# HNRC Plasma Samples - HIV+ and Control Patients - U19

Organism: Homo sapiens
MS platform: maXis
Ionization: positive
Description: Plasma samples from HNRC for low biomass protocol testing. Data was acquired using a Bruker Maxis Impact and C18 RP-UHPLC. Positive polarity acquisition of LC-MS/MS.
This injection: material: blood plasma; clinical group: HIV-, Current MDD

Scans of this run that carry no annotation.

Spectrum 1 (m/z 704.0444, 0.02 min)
M/Z  RA
644.0095  100
645.0165  17
602.0263  12
582.0185  5
622.0244  4

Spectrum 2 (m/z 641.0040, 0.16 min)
M/Z  RA
602.0237  100
622.0303  20
540.0026  11
603.0131  11
393.9728  10
542.0042  8

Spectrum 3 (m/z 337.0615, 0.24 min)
M/Z  RA
337.0609  100
279.0562  69
204.0238  59
132.0030  52
146.0189  38
203.0765  32
178.0081  23
175.0452  22
233.0511  22
138.0527  17
261.0452  15
221.0175  12
160.0342  11
221.0506  10
189.0596  9
235.0666  8
280.0595  7
247.0636  6
217.0555  6
221.0854  5
103.9843  5
134.0181  5
164.0299  4
205.0244  4
182.0435  4
191.0759  3
203.0390  3
293.0738  3

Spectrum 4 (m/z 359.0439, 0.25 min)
M/Z  RA
269.0481  100
359.0437  52
199.9899  31
301.0377  26
132.0029  20
255.0341  18
204.0241  17
315.0543  13
257.0495  10
146.0171  9
226.0038  8
126.9740  7
270.0514  7
189.0611  6
243.0344  6
287.0594  5
178.0090  5
134.0205  4
175.0486  4
283.0280  4
214.0064  3
135.0023  3
187.0448  3
301.0033  3
138.0493  3
160.0336  2
271.0616  2
228.0240  2

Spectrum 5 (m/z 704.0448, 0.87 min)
M/Z  RA
644.0103  100
645.0154  14
602.0230  13

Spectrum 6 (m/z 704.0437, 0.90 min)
M/Z  RA
644.0088  100
645.0092  12
602.0164  12
622.0278  8
685.9579  6
84.9600  4

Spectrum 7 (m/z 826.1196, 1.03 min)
M/Z  RA
622.0294  100
188.0710  36
205.0971  16
623.0312  15
189.0739  6
146.0600  3
624.0358  3
206.1006  3
621.9249  2
644.0140  2
159.0911  1
540.0106  1
147.0632  1

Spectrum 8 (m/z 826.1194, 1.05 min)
M/Z  RA
622.0283  100
188.0695  29
205.0973  15
623.0309  15
189.0742  6
206.0989  3
624.0360  2
146.0581  2
540.0073  1
159.0895  1
477.9869  1
621.8859  1

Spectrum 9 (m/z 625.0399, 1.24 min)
M/Z  RA
622.0288  100
623.0320  18
540.0062  12
477.9899  4
558.0173  4
393.9712  2
455.9885  2
475.9934  2
541.0079  2
413.9774  2
415.9724  2
331.9544  1
351.9591  1

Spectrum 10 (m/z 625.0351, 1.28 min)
M/Z  RA
622.0284  100
623.0317  19
540.0059  11
477.9890  5
558.0168  4
475.9943  3
393.9712  3
455.9880  2
413.9765  2
541.0076  2
415.9737  2
331.9553  1
351.9605  1

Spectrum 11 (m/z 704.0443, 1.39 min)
M/Z  RA
644.0111  100
645.0112  13
602.0223  8
84.9596  4
685.9896  4

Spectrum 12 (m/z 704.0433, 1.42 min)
M/Z  RA
644.0101  100
602.0278  16
645.0169  14
622.0276  5

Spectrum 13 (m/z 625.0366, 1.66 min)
M/Z  RA
622.0287  100
623.0317  18
540.0059  12
477.9891  5
558.0156  4
393.9703  3
475.9946  2
455.9872  2
415.9724  2
541.0087  2
413.9763  2
331.9543  1
351.9607  1

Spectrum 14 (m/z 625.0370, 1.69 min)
M/Z  RA
622.0291  100
623.0316  20
540.0063  13
477.9899  5
558.0165  4
475.9937  3
393.9709  2
455.9867  2
541.0095  2
331.9542  2
413.9776  1
415.9742  1

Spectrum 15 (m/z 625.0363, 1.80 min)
M/Z  RA
622.0286  100
623.0317  19
540.0067  11
477.9893  4
558.0166  4
393.9715  3
475.9953  3
455.9882  2
541.0090  2
413.9773  2
415.9727  1
331.9537  1

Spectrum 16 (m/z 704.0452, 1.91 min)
M/Z  RA
644.0098  100
645.0139  10
622.0290  8
685.9711  5
602.0127  4

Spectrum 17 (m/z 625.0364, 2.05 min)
M/Z  RA
622.0286  100
623.0317  20
540.0059  12
477.9898  4
558.0169  4
475.9949  3
393.9708  2
455.9883  2
541.0084  2
413.9771  2
415.9724  1
331.9529  1

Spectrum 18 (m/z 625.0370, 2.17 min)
M/Z  RA
622.0290  100
623.0324  19
540.0065  12
477.9896  5
558.0174  4
475.9937  3
393.9702  2
455.9879  2
541.0089  2
413.9774  2
415.9727  2
331.9550  1

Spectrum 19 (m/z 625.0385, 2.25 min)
M/Z  RA
622.0286  100
623.0316  19
540.0058  12
477.9897  5
558.0157  4
475.9943  3
393.9700  3
455.9875  2
415.9720  2
413.9774  2
541.0099  2
331.9548  1

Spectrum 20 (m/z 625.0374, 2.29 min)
M/Z  RA
622.0289  100
623.0316  19
540.0060  11
477.9896  5
558.0174  3
475.9940  3
393.9719  3
455.9882  2
415.9730  2
541.0076  2
413.9758  2
331.9541  1
351.9609  1

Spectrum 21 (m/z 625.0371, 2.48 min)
M/Z  RA
622.0285  100
623.0315  19
540.0060  12
477.9896  5
558.0161  4
393.9713  3
475.9944  3
455.9884  2
541.0092  2
415.9725  2
413.9781  2
331.9535  2

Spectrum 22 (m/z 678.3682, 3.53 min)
M/Z  RA
173.1283  100
642.3577  30
201.1237  25
258.1455  15
643.3610  12
240.1348  10
327.1693  10
174.1309  8
175.1156  8
440.2509  7
339.2043  7
304.1615  7
329.1842  6
345.1761  6
86.0970  6
183.1492  6
625.3272  5
101.0702  4
468.2464  4
458.2582  4
341.1822  4
158.0945  4
128.1068  4
511.2912  4
212.1385  3
415.1929  3
432.2200  3
422.2372  3

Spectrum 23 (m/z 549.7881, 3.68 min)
M/Z  RA
110.0709  100
159.0923  42
296.1504  34
175.1187  33
549.7875  30
324.1460  28
271.1821  17
279.1189  9
325.1472  8
357.1384  8
476.2534  8
165.0748  7
270.1091  7
228.0934  7
233.1643  7
120.0798  7
321.1059  7
111.0738  6
288.1998  6
283.1483  6
306.1171  6
201.1231  6
272.1614  6
316.1242  6
297.1553  6
203.1016  5
251.1285  5
195.0927  5

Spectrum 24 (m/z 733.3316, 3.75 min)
M/Z  RA
645.3325  100
185.0555  42
445.2519  40
574.2892  40
242.0775  31
644.0082  29
203.0670  27
646.3306  27
187.0731  24
260.0871  18
389.1317  17
175.0715  15
361.1331  14
446.2549  14
175.1183  13
244.0931  12
708.2517  12
102.0538  12
274.1015  12
157.0597  11
371.1171  10
159.0791  10
731.3707  10
359.1198  10
284.0891  10
446.1551  10
709.2520  9
341.1172  9

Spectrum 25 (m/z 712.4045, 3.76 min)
M/Z  RA
712.4049  100
175.1196  9
157.1360  8
357.7256  8
620.8489  7
620.3488  7
358.2298  6
656.3625  5
183.1489  5
697.3811  5
621.3494  5
656.8569  4
459.2703  4
622.0336  4
515.2729  4
288.2022  4
385.2259  3
672.4191  3
86.0968  3

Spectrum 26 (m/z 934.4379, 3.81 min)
M/Z  RA
934.4341  100
785.3290  72
690.2579  68
532.1874  63
672.2454  61
316.1140  51
603.2311  49
803.3403  46
217.0828  37
585.2191  33
288.1210  29
804.3497  28
514.1793  27
786.3351  26
691.2593  22
470.2277  21
474.1864  21
714.2925  21
274.1015  20
387.1531  19
417.1626  19
654.2360  18
385.1353  18
496.1687  17
916.4157  16
655.2263  16
357.1354  15
757.3308  14

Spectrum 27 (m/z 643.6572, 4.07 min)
M/Z  RA
173.1286  100
201.1230  32
110.0705  20
322.1881  13
252.1103  12
86.0970  10
174.1313  9
201.0873  8
272.1618  8
175.1197  7
337.1994  7
195.0900  6
365.1934  6
580.2736  5
537.2770  5
251.1518  4
223.1538  4
173.0927  4
102.0547  4
451.2240  4
305.1612  3
480.2202  3
401.2032  3
494.2363  3
120.0795  3
224.1180  3
202.1267  3
158.0925  3

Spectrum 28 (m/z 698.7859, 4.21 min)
M/Z  RA
120.0807  100
177.0871  61
497.2021  14
240.1322  13
235.1083  12
382.1727  10
159.0782  10
230.0754  9
324.1561  9
611.2433  9
337.1504  8
178.0910  8
121.0865  8
354.1803  7
480.1767  7
207.1127  6
268.1309  6
244.0922  6
267.1530  5
498.2101  5
327.0923  5
439.1984  5
594.2128  4
612.2398  4
288.1358  4
473.1717  4
344.1186  4
306.1466  4

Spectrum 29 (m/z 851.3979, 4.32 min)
M/Z  RA
344.1801  100
585.2632  75
215.1387  73
471.1822  57
187.1446  51
457.2683  41
585.7670  39
682.2761  26
813.3189  23
104.0531  19
345.1887  19
472.1755  19
86.0959  13
429.2693  12
188.1497  12
814.3193  12
586.2715  12
212.1026  11
269.1225  11
343.1484  11
216.1381  11
683.2658  10
785.3931  10
270.1106  10
524.2826  10
786.3892  9
213.0890  9
569.7715  9

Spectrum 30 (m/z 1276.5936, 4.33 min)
M/Z  RA
344.1821  100
1169.5250  49
471.1840  39
1048.4606  38
215.1379  34
1276.5941  34
1048.9581  25
457.2654  23
1170.5308  23
187.1443  21
345.1860  18
1047.9645  16
1049.9634  14
1171.5273  14
1049.4583  13
472.1727  11
458.2727  10
927.4359  9
175.1196  8
429.2732  7
216.1415  6
927.3865  6
682.2679  6
1268.5692  6
356.1614  5
525.2879  5
812.4207  5
243.1353  5

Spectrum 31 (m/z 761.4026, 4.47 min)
M/Z  RA
201.1233  100
229.1181  73
379.2085  57
369.1763  47
387.1860  37
482.2588  29
286.1384  29
380.2106  17
254.1483  17
120.0796  14
739.3983  13
607.3306  12
175.1195  12
500.2692  12
255.1534  12
187.1454  12
202.1255  12
272.1579  11
282.1470  11
388.1923  11
758.3977  10
269.1860  10
86.0974  9
370.1783  9
342.1626  9
341.1827  9
454.2707  9
626.3164  9

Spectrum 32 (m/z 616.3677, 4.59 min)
M/Z  RA
540.0053  100
477.9879  67
169.1323  58
558.0211  51
197.1291  50
393.9712  40
455.9882  38
129.1006  34
199.1798  29
299.1694  27
475.9933  27
86.0970  27
413.9781  21
331.9537  21
329.9590  21
147.1159  20
310.2109  15
217.1334  14
415.9625  14
312.1583  14
333.2097  13
439.2657  13
503.2797  13
120.0813  13
227.1748  12
291.9449  12
351.9586  12
183.1490  11

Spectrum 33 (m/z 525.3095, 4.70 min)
M/Z  RA
120.0799  100
219.1475  29
279.1731  17
247.1412  15
136.0763  10
131.0013  9
220.1510  7
121.0839  6
248.1525  5
199.1835  5
233.1628  5

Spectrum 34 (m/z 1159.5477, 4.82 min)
M/Z  RA
1159.5525  100
911.4359  96
376.1909  87
912.4398  46
463.2238  41
784.3706  22
377.1961  21
536.2490  13
302.1526  12
464.2231  11
766.3643  9
767.3617  9
449.2153  9
245.0959  9
378.1865  9
610.2934  8
847.4357  8
698.3404  8
697.3382  7
1096.5426  7
756.3646  7
913.4149  7
421.2329  7
518.2415  7
757.3765  7
249.1204  6
532.2521  6
679.3295  6

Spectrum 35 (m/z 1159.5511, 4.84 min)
M/Z  RA
376.1899  100
1159.5537  100
911.4320  45
912.4338  40
463.2207  36
377.1945  19
536.2520  16
784.3629  16
464.2237  13
766.3652  10
913.4387  10
697.3356  9
279.1372  9
610.2859  9
399.2305  8
421.2186  8
550.2673  8
785.3768  8
155.0790  7
245.0951  7
302.1509  7
1095.5457  7
518.2363  6
1028.4513  6
378.1920  5
847.4261  5
449.2181  5
537.2540  5

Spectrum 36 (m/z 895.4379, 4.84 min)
M/Z  RA
895.4393  100
536.2513  34
360.1962  33
447.2274  27
508.2523  19
302.1492  17
518.2386  17
274.1566  15
120.0819  14
155.0820  13
449.2196  12
361.1948  11
421.2244  11
537.2513  10
263.1454  9
389.1741  9
303.1523  7
474.2285  6
326.1482  6
615.2952  6
235.1072  6
448.2384  6
633.3176  5
519.2446  5
594.2888  5
201.1030  5
371.1710  4
264.1493  4

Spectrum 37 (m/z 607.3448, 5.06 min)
M/Z  RA
169.1327  100
86.0966  84
197.1279  68
381.2141  40
410.2328  37
147.1119  29
410.7350  27
510.2520  26
310.2106  23
395.2265  20
367.2354  16
294.1816  16
129.1033  16
243.1311  14
282.1448  14
439.2560  14
130.0875  13
330.1647  12
215.1360  11
213.1614  10
170.1359  10
526.2895  10
169.0569  9
70.0641  9
120.0801  9
254.1490  9
492.2492  8
312.1584  8

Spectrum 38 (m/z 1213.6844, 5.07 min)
M/Z  RA
1213.6833  100
395.2276  8
439.2563  8
819.4621  8
381.2169  8
526.2928  8
591.3424  7
820.4722  6
169.1329  5
367.2375  5
623.3370  5
592.3528  5
510.2652  4
563.3515  4
310.2102  3
624.3489  3
197.1235  3
80.9466  3

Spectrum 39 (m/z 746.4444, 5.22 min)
M/Z  RA
169.1343  100
197.1285  69
633.3584  47
199.1803  37
633.8595  33
129.1009  27
634.3683  23
310.2125  22
120.0799  21
207.1138  18
86.0960  16
279.1688  15
439.2540  15
227.1777  14
235.1053  13
276.1708  12
704.4033  10
170.1342  10
593.3566  9
591.3190  9
423.2950  9
462.2685  8
132.1008  8
243.1365  7
121.0818  7
228.1789  7
330.1639  6
363.2017  6

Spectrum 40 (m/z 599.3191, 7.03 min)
M/Z  RA
339.2911  100
340.2910  29
155.0078  11
98.9838  7
516.3173  6
265.2548  5
319.2227  5
261.0356  5
341.2063  4
97.1016  4
188.0891  4
335.1865  4

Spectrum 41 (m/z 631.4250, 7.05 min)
M/Z  RA
335.1899  100
353.2007  75
317.1800  36
336.1927  17
354.2030  13
318.1835  6
371.2117  3
337.1931  3
596.4062  2
357.1900  2
319.2242  2
595.3959  2
337.2390  2
319.1902  1
355.2050  1

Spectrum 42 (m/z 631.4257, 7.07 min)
M/Z  RA
335.1897  100
353.2005  88
317.1810  40
336.1946  17
354.1996  9
318.1829  8
595.4078  6
337.1940  5
544.3353  3
357.1917  3
503.1569  2
319.2283  2
353.1404  2
337.2394  2
371.2163  2

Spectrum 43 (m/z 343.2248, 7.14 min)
M/Z  RA
192.1016  100
120.0817  98
326.2495  87
298.2557  73
146.0958  71
341.1908  61
91.0549  52
93.0702  48
180.1051  41
303.2333  41
151.0103  37
105.0684  36
119.0826  36
134.0966  36
299.2581  35

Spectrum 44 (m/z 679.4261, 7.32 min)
M/Z  RA
359.1904  100
341.1797  58
377.1984  27
342.1841  24
360.1917  22
361.2012  16
365.2032  10
367.2291  6
622.0275  5
379.2123  5
639.2880  5

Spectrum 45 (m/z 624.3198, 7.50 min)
M/Z  RA
622.0286  100
540.0051  11
477.9891  4
558.0173  3
393.9714  2
455.9861  2
475.9941  2
541.0086  1
415.9720  1
331.9542  1
413.9769  1
283.0196  1
341.3071  1

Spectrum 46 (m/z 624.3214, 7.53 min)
M/Z  RA
622.0289  100
540.0062  11
477.9885  4
558.0163  4
475.9950  3
393.9714  2
455.9871  2
541.0089  1
331.9529  1
413.9768  1
415.9727  1
351.9594  1

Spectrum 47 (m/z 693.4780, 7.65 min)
M/Z  RA
693.4774  100
693.3406  3

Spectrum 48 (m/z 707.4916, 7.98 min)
M/Z  RA
707.4915  100
644.0143  3

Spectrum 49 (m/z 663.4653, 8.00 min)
M/Z  RA
663.4655  100
663.2939  1

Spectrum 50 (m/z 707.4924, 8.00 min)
M/Z  RA
707.4916  100
644.0073  2

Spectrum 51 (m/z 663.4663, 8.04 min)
M/Z  RA
663.4658  100
136.0591  3
